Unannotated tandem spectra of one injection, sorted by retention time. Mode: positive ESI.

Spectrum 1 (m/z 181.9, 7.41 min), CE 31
134.2 999
133.1 504
135.1 476
164.0 392
163.1 134
149.0 67
136.1 56

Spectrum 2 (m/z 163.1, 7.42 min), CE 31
107.1 999
132.0 406
146.0 383
89.2 295
134.1 245
145.1 227
119.1 186
117.1 149
118.0 120
101.1 90
135.1 80
144.1 71
131.1 59
105.2 50
121.2 43
136.1 43

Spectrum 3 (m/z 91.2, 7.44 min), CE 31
73.1 999

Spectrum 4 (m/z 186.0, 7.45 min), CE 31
170.0 999
167.0 735
169.1 625
110.1 384
168.2 334
143.0 181
139.1 180
157.1 140
120.1 133
95.1 125
104.1 117
123.1 107
151.1 100
149.1 82
140.1 73
77.0 70
158.2 59
138.2 57

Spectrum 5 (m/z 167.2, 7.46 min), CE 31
120.1 999
149.1 948
121.2 765
139.1 441
123.1 227
150.1 218
135.0 201
148.2 194
107.2 170
138.1 154
125.1 130
105.1 123
122.1 101
124.2 96
111.2 83
109.2 79
131.2 67
140.1 65

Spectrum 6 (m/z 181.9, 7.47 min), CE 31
134.2 999
133.1 463
135.1 458
164.0 334
163.2 162
136.2 72
149.1 66

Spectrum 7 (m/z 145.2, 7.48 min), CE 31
127.0 999
85.1 736
99.1 198
102.0 115
103.1 71
126.3 66
86.2 63

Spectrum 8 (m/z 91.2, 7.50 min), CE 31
73.1 999

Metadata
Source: Rattus norvegicus
MS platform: Thermo Q Exactive Orbitrap
Material: brain tissue
Method: positive mode, reversed phase C18-PFP
Sample: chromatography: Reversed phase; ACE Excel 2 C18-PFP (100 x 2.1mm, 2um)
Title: Cocaine administration and withdrawal
Accession: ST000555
